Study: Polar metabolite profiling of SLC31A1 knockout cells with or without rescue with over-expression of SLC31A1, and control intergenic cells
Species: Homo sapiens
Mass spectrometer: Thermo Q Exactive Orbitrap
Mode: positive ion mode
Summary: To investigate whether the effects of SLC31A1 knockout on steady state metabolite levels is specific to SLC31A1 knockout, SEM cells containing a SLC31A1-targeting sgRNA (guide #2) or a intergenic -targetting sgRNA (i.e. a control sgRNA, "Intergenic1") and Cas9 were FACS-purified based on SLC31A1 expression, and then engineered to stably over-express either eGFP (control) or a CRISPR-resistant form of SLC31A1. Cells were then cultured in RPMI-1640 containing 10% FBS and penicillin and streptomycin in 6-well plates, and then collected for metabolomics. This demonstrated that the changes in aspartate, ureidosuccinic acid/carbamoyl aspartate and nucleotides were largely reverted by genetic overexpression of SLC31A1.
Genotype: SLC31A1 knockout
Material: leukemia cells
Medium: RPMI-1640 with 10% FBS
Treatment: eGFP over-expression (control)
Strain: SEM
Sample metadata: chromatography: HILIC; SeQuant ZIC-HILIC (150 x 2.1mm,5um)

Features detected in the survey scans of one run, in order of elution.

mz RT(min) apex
206.103 4.26 6.6e5
199.983 4.26 6.3e5
369.003 4.26 6.2e5
398.977 4.26 5.7e5
178.109 4.26 5.7e5
191.093 4.26 5.7e5
197.103 4.26 5.7e5
177.113 4.26 5.6e5
195.088 4.26 5.5e5
182.092 4.26 5.2e5
183.088 4.26 5.1e5
184.108 4.26 5.1e5
141.077 4.26 5.0e5
205.108 4.26 4.9e5
153.077 4.26 4.8e5
393.286 4.26 4.8e5
232.119 4.26 4.7e5
142.061 4.26 4.7e5
218.103 4.26 4.4e5
791.967 4.26 4.4e5
183.124 4.26 4.0e5
335.015 4.26 3.9e5
392.073 4.26 3.8e5
349.031 4.26 3.6e5
124.050 4.26 3.6e5
185.103 4.26 3.5e5
351.010 4.26 3.3e5
75.055 4.26 3.1e5
364.990 4.26 3.0e5
180.113 4.26 2.9e5
194.092 4.26 2.7e5
141.102 4.26 2.7e5
171.087 4.26 2.7e5
179.081 4.26 2.5e5
214.108 4.26 2.2e5
123.074 4.26 2.1e5
100.051 4.26 2.0e5
363.047 4.26 2.0e5
184.006 4.26 1.9e5
196.121 4.26 1.8e5
74.060 4.29 7.9e5
143.027 4.29 2.5e5
222.079 4.31 3.9e5
363.027 4.34 2.8e5
137.059 4.39 3.0e5
144.085 4.42 6.1e5
457.201 4.42 6.1e5
146.117 4.42 4.5e5
112.039 4.42 3.8e5
187.225 4.44 4.2e5
241.027 4.44 4.2e5
246.114 4.44 3.6e5
187.071 4.44 1.9e5
94.045 4.44 1.7e5
520.509 4.47 9.1e5
247.115 4.47 3.6e5
445.952 4.47 2.6e5
168.149 4.47 2.5e5
841.950 4.47 2.3e5
352.018 4.47 2.2e5
870.947 4.47 2.2e5
262.201 4.47 2.1e5
97.076 4.50 1.4e6
104.107 4.50 1.0e6
85.076 4.52 1.9e6
114.061 4.52 2.1e5
104.070 4.55 1.6e6
120.081 4.55 1.2e6
338.341 4.55 6.2e5
184.206 4.55 2.9e5
183.076 4.55 1.9e5
218.138 4.58 1.3e6
114.070 4.58 3.6e5
118.082 4.58 3.5e5
117.089 4.58 2.1e5
166.072 4.58 2.0e5
194.052 4.58 1.9e5
115.086 4.60 5.7e5
115.063 4.60 4.6e5
114.062 4.63 3.5e5
155.062 4.66 1.8e5
330.118 4.68 2.5e5
87.092 4.71 6.0e5
258.170 4.71 4.6e5
125.071 4.74 2.4e6
201.087 4.76 1.1e6
241.154 4.79 1.7e6
111.081 4.90 1.6e6
118.065 4.90 1.0e6
108.044 4.90 4.5e5
237.087 4.90 2.0e5
156.077 4.92 3.6e5
128.082 4.92 3.4e5
103.087 4.92 2.1e5
126.074 4.92 2.0e5
183.088 4.92 1.8e5
176.124 4.92 1.8e5
491.983 4.95 5.1e5
200.176 4.95 3.5e5
192.138 4.95 2.4e5
140.107 4.97 7.6e5
131.049 4.97 6.6e5
207.113 4.97 5.4e5
166.092 4.97 4.9e5
869.945 4.97 4.4e5
175.116 4.97 3.5e5
120.084 4.97 3.5e5
166.077 4.97 3.1e5
129.109 4.97 2.3e5
120.074 4.97 2.2e5
103.054 5.00 2.3e6
149.060 5.00 8.8e5
162.076 5.00 6.5e5
144.081 5.00 6.3e5
152.107 5.00 5.2e5
413.983 5.00 3.1e5
176.103 5.00 2.7e5
174.107 5.00 2.6e5
176.121 5.03 5.8e5
158.090 5.03 5.7e5
176.107 5.03 5.1e5
199.116 5.03 4.7e5
129.110 5.03 3.1e5
231.155 5.03 2.5e5
536.948 5.03 2.1e5
118.065 5.05 1.7e6
190.086 5.05 6.1e5
140.079 5.05 5.7e5
107.049 5.05 3.5e5
167.083 5.05 3.5e5
221.128 5.05 3.1e5
121.078 5.05 2.2e5
217.140 5.08 6.3e5
166.079 5.08 6.1e5
120.076 5.08 4.0e5
169.084 5.08 3.6e5
129.099 5.08 2.5e5
120.087 5.08 1.8e5
166.029 5.08 1.8e5
73.076 5.11 2.0e6
111.092 5.11 1.9e6
140.082 5.11 1.3e6
110.071 5.11 9.9e5
154.097 5.11 9.0e5
113.071 5.11 8.1e5
126.066 5.11 7.7e5
152.082 5.11 7.3e5
155.093 5.11 7.1e5
393.286 5.11 6.7e5
232.154 5.11 6.3e5
126.102 5.11 6.3e5
170.117 5.11 6.0e5
179.093 5.11 5.9e5
139.098 5.11 5.8e5
168.113 5.11 5.8e5
166.097 5.11 5.7e5
123.066 5.11 5.6e5
181.108 5.11 5.4e5
169.108 5.11 5.2e5
193.108 5.11 5.0e5
194.104 5.11 4.7e5
156.077 5.11 4.6e5
131.081 5.11 4.5e5
127.039 5.11 4.5e5
808.585 5.11 4.3e5
139.086 5.11 3.9e5
117.066 5.11 3.9e5
115.087 5.11 3.8e5
195.087 5.11 3.8e5
289.092 5.11 3.6e5
142.097 5.11 3.4e5
153.077 5.11 3.3e5
183.088 5.11 3.3e5
144.113 5.11 3.2e5
191.093 5.11 3.0e5
208.119 5.11 3.0e5
206.104 5.11 3.0e5
274.201 5.11 3.0e5
182.092 5.11 2.8e5
218.103 5.11 2.8e5
114.102 5.11 2.7e5
127.098 5.11 2.7e5
141.077 5.11 2.6e5
197.103 5.11 2.4e5
242.175 5.11 2.3e5
158.110 5.11 2.2e5
180.088 5.11 2.2e5
146.092 5.11 2.1e5
100.050 5.11 1.8e5
127.061 5.11 1.8e5
239.148 5.11 1.7e5
114.073 5.13 4.3e5
123.080 5.16 9.4e5
120.102 5.16 3.9e5
178.117 5.16 3.2e5
221.121 5.19 1.4e6
184.097 5.19 2.2e5
89.997 5.19 1.9e5
98.096 5.19 1.9e5
159.114 5.19 1.8e5
367.005 5.24 2.0e5
73.076 5.27 2.5e6
417.004 5.27 6.9e5
87.092 5.27 6.2e5
137.082 5.27 5.9e5
182.190 5.27 4.6e5
413.977 5.27 3.5e5
102.066 5.27 3.5e5
193.108 5.27 2.9e5
534.953 5.27 2.8e5
142.061 5.27 2.8e5
167.092 5.27 2.7e5
128.082 5.27 2.7e5
112.050 5.27 2.4e5
181.108 5.27 2.4e5
149.082 5.27 2.3e5
103.039 5.27 2.2e5
784.585 5.27 2.1e5
808.585 5.29 3.4e5
338.019 5.32 5.0e5
365.997 5.32 3.3e5
378.969 5.37 6.4e5
414.035 5.40 3.3e5
202.071 5.40 2.8e5
138.116 5.48 1.2e6
245.095 5.48 5.4e5
155.062 5.48 2.9e5
198.087 5.50 1.9e6
255.043 5.50 1.6e6
403.005 5.50 6.3e5
160.043 5.50 4.3e5
398.977 5.53 1.2e6
171.076 5.53 1.1e6
132.095 5.53 7.8e5
146.081 5.53 4.7e5
206.066 5.53 3.2e5
338.019 5.53 3.1e5
335.006 5.53 2.9e5
155.045 5.53 2.0e5
105.954 5.53 1.7e5
104.071 5.56 2.5e6
345.087 5.56 2.1e6
140.107 5.56 1.6e6
132.107 5.56 1.5e6
187.144 5.56 1.1e6
139.125 5.56 5.4e5
103.955 5.56 3.6e5
144.102 5.56 3.6e5
528.074 5.56 3.2e5
194.161 5.56 2.4e5
112.052 5.56 2.2e5
185.056 5.56 2.2e5
212.103 5.56 2.1e5
393.286 5.56 1.7e5
228.159 5.58 2.3e6
140.082 5.58 1.3e6
102.066 5.58 9.7e5
87.092 5.58 9.3e5
113.071 5.58 8.9e5
127.087 5.58 7.6e5
104.107 5.58 6.8e5
179.056 5.58 6.6e5
130.097 5.58 6.5e5
155.093 5.58 6.1e5
156.077 5.58 5.8e5
117.066 5.58 5.6e5
116.082 5.58 5.4e5
169.108 5.58 5.3e5
148.097 5.58 4.7e5
145.097 5.58 4.6e5
142.097 5.58 4.4e5
181.108 5.58 4.2e5
144.113 5.58 4.0e5
195.123 5.58 3.3e5
142.061 5.58 3.0e5
156.113 5.58 3.0e5
208.119 5.58 2.8e5
89.071 5.58 2.7e5
113.082 5.58 2.5e5
150.066 5.58 2.5e5
101.107 5.58 2.3e5
132.085 5.58 2.3e5
269.124 5.58 2.3e5
147.076 5.58 2.2e5
145.072 5.58 2.2e5
768.553 5.58 2.1e5
200.092 5.58 2.0e5
346.161 5.58 2.0e5
160.060 5.58 1.9e5
186.087 5.58 1.8e5
159.076 5.61 2.6e6
814.934 5.61 2.3e6
173.128 5.61 1.9e6
131.081 5.61 1.3e6
133.099 5.61 9.7e5
192.065 5.61 8.5e5
180.145 5.61 7.3e5
99.055 5.61 6.9e5
208.064 5.61 6.4e5
234.134 5.61 3.6e5
136.076 5.61 3.4e5
301.049 5.61 3.0e5
120.044 5.61 2.9e5
294.154 5.61 2.7e5
201.123 5.61 2.6e5
133.072 5.61 2.2e5
112.039 5.61 1.8e5
154.086 5.61 1.7e5
85.076 5.64 2.0e6
132.096 5.64 1.8e6
132.097 5.64 1.6e6
434.935 5.64 1.1e6
199.180 5.64 9.2e5
103.086 5.64 8.9e5
304.051 5.64 8.9e5
233.915 5.64 6.4e5
139.113 5.64 6.3e5
235.913 5.64 5.4e5
132.093 5.64 5.1e5
139.114 5.64 4.5e5
86.094 5.64 4.3e5
144.081 5.64 3.4e5
373.169 5.64 3.3e5
595.956 5.64 1.9e5
205.104 5.64 1.9e5
290.134 5.64 1.8e5
289.136 5.66 1.4e6
217.097 5.66 1.0e6
91.107 5.66 5.4e5
144.065 5.66 4.2e5
175.086 5.66 3.9e5
225.069 5.66 3.2e5
146.060 5.66 2.5e5
204.115 5.66 2.4e5
135.066 5.66 2.1e5
154.044 5.66 1.9e5
481.048 5.69 1.5e6
132.142 5.69 4.4e5
174.112 5.69 3.6e5
332.146 5.69 3.1e5
301.136 5.69 2.9e5
224.063 5.69 2.6e5
245.150 5.69 1.8e5
76.076 5.72 9.2e5
216.098 5.72 8.1e5
201.052 5.72 6.1e5
186.076 5.72 5.5e5
227.139 5.72 4.7e5
169.061 5.72 4.6e5
180.077 5.72 4.2e5
704.579 5.72 3.5e5
204.133 5.72 3.2e5
85.028 5.72 3.1e5
182.048 5.72 2.7e5
179.081 5.72 2.6e5
305.059 5.72 2.4e5
772.585 5.72 2.2e5
215.066 5.72 2.2e5
744.553 5.72 1.8e5
271.038 5.74 1.7e6
836.916 5.74 1.4e6
311.118 5.74 7.3e5
138.102 5.74 4.5e5
142.086 5.74 4.5e5
148.060 5.74 3.2e5
812.614 5.74 3.0e5
192.124 5.74 2.7e5
521.512 5.74 2.5e5
214.108 5.74 2.0e5
152.034 5.74 1.9e5
134.117 5.77 1.2e6
202.180 5.77 6.9e5
762.595 5.77 6.2e5
734.569 5.77 6.1e5
266.088 5.77 6.1e5
852.889 5.77 3.7e5
450.934 5.77 3.0e5
112.112 5.77 2.6e5
392.288 5.77 2.4e5
459.975 5.77 2.2e5
395.151 5.77 2.1e5
235.081 5.77 2.0e5
223.034 5.77 1.9e5
79.029 5.77 1.7e5
786.601 5.79 1.7e6
185.165 5.79 1.2e6
732.554 5.79 1.0e6
703.575 5.79 8.2e5
116.070 5.79 5.9e5
808.585 5.79 4.4e5
114.055 5.79 4.2e5
782.569 5.79 2.8e5
538.520 5.79 2.7e5
113.090 5.79 2.6e5
150.034 5.79 2.5e5
834.600 5.79 2.4e5
746.605 5.79 2.3e5
118.081 5.82 1.4e6
122.071 5.82 1.4e6
125.082 5.82 1.2e6
